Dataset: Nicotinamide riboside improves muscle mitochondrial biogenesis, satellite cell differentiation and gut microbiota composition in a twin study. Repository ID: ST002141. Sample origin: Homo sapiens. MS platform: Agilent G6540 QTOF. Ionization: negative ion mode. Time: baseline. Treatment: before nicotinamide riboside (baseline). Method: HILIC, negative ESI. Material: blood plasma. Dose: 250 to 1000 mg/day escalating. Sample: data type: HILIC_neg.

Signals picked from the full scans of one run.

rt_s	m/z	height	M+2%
189	1085.008	1.1e3	-
190	656.998	1.6e3	-
190	352.987	1.5e3	-
190	893.005	1.3e3	-
190	366.994	1.7e3	-
190	825.001	1.3e3	-
191	548.997	1.8e3	-
191	476.991	1.8e3	-
191	252.991	1.4e3	-
191	894.995	1.1e3	-
192	534.994	1.8e3	-
192	658.998	1.7e3	-
192	364.990	1.7e3	-
192	905.000	1.2e3	-
192	305.002	1.2e3	-
192	628.998	1.6e3	-
192	714.994	1.4e3	-
192	781.000	1.4e3	-
193	492.994	1.6e3	-
194	528.996	1.7e3	-
194	280.985	1.4e3	-
194	939.004	1.1e3	-
194	428.989	1.6e3	-
195	298.992	1.4e3	-
195	849.009	1.3e3	-
195	282.995	1.2e3	-
195	332.999	1.8e3	-
195	328.992	1.3e3	-
195	180.985	1.1e3	-
196	991.004	1.0e3	-
197	576.994	1.7e3	-
197	795.001	1.6e3	-
197	837.000	1.3e3	-
198	492.997	1.4e3	-
198	368.987	1.8e3	-
198	526.996	1.8e3	-
198	362.990	1.6e3	-
198	298.996	1.4e3	-
198	770.999	1.3e3	-
199	790.999	1.3e3	-
199	931.008	1.3e3	-
199	379.000	1.2e3	-
199	841.003	1.2e3	-
199	1023.005	1.2e3	-
199	855.002	1.1e3	-
200	476.992	1.7e3	-
200	590.993	1.7e3	-
200	865.004	1.5e3	-
200	462.993	1.5e3	-
200	170.944	1.3e3	-
200	216.992	1.2e3	-
200	164.836	1.1e3	-
200	1123.002	1.1e3	-
200	199.805	1.7e3	-
200	859.003	1.4e3	-
200	901.002	1.3e3	-
200	885.004	1.3e3	-
200	796.994	1.2e3	-
201	332.997	1.7e3	-
201	386.986	1.7e3	-
201	336.992	1.5e3	-
201	782.999	1.4e3	-
201	640.992	1.4e3	-
201	997.004	1.1e3	-
201	955.973	1.1e3	-
201	342.985	1.7e3	-
201	518.990	1.7e3	-
201	428.993	1.7e3	-
201	666.998	1.6e3	-
201	798.993	1.6e3	-
201	829.001	1.5e3	-
202	484.991	1.7e3	-
202	180.989	1.6e3	-
202	272.995	1.3e3	-
202	977.005	1.2e3	-
202	975.005	1.2e3	-
203	424.990	1.8e3	-
203	316.988	1.7e3	-
203	528.990	1.6e3	-
203	290.991	1.6e3	-
203	626.997	1.6e3	-
203	366.993	1.5e3	-
203	995.002	1.1e3	-
203	849.006	1.1e3	-
203	274.991	1.7e3	-
203	360.993	1.6e3	-
203	556.994	1.6e3	-
203	662.998	1.6e3	-
203	642.996	1.6e3	-
203	578.992	1.4e3	-
204	224.996	1.4e3	-
204	820.993	1.2e3	-
204	1001.006	1.2e3	-
204	993.002	1.1e3	-
204	94.995	1.1e3	-
205	370.991	1.6e3	-
205	304.992	1.4e3	-
205	246.983	1.1e3	-
205	729.000	1.7e3	-
205	638.991	1.3e3	-
205	895.000	1.3e3	-
205	911.001	1.2e3	-
205	991.012	1.2e3	-
205	985.006	1.1e3	-
206	542.994	1.4e3	-
206	524.997	1.4e3	-
206	286.993	1.1e3	-
206	1013.004	1.1e3	-
208	664.998	1.7e3	-
208	923.005	1.4e3	-
208	414.998	1.3e3	-
208	823.007	1.2e3	-
208	113.989	1.8e3	-
208	702.998	1.6e3	-
208	764.999	1.5e3	-
208	284.994	1.4e3	-
208	286.976	1.3e3	-
209	704.999	1.7e3	-
209	298.995	1.7e3	-
209	979.004	1.2e3	-
209	821.002	1.1e3	-
209	312.990	1.8e3	-
209	766.994	1.4e3	-
209	653.000	1.4e3	-
209	497.002	1.3e3	-
209	1007.006	1.2e3	-
209	905.001	1.1e3	-
210	442.992	1.6e3	-
210	362.992	1.6e3	-
210	606.995	1.6e3	-
210	236.981	1.6e3	-
210	378.997	1.4e3	-
210	274.986	1.3e3	-
211	617.000	1.6e3	-
211	833.002	1.6e3	-
211	638.999	1.4e3	-
211	931.004	1.2e3	-
211	660.999	1.8e3	-
211	398.996	1.6e3	-
211	360.993	1.5e3	-
211	861.000	1.4e3	-
211	704.990	1.3e3	-
212	730.999	1.6e3	-
212	650.998	1.6e3	-
212	845.008	1.2e3	-
212	1003.004	1.2e3	-
212	610.998	1.5e3	-
212	216.993	1.1e3	-
213	290.988	1.7e3	-
213	446.993	1.7e3	-
213	392.990	1.7e3	-
213	180.986	1.5e3	-
213	761.000	1.4e3	-
213	310.994	1.3e3	-
213	893.004	1.2e3	-
214	510.995	1.8e3	-
214	747.000	1.7e3	-
214	620.994	1.5e3	-
214	877.003	1.4e3	-
214	240.993	1.3e3	-
214	789.004	1.2e3	-
214	744.988	1.1e3	-
214	538.992	1.6e3	-
214	929.004	1.3e3	-
214	947.002	1.2e3	-
214	246.983	1.2e3	-
215	286.988	1.4e3	-
216	718.994	1.5e3	-
216	680.996	1.4e3	-
216	428.996	1.3e3	-
216	258.999	1.8e3	-
216	588.991	1.5e3	-
216	849.001	1.3e3	-
216	364.988	1.3e3	-
216	1063.012	1.2e3	-
216	180.974	1.2e3	-
217	247.000	1.7e3	-
217	492.997	1.2e3	-
217	1085.008	1.2e3	-
217	658.996	1.7e3	-
217	712.999	1.7e3	-
217	873.005	1.5e3	-
217	879.002	1.4e3	-
218	544.994	1.7e3	-
218	492.994	1.7e3	-
218	404.991	1.5e3	-
218	574.995	1.5e3	-
218	821.002	1.4e3	-
218	304.992	1.3e3	-
219	478.991	1.6e3	-
219	446.998	1.5e3	-
219	364.992	1.4e3	-
219	212.996	1.1e3	-
219	524.993	1.8e3	-
219	662.994	1.6e3	-
219	296.992	1.3e3	-
219	887.001	1.3e3	-
219	728.995	1.2e3	-
220	494.992	1.6e3	-
220	781.000	1.5e3	-
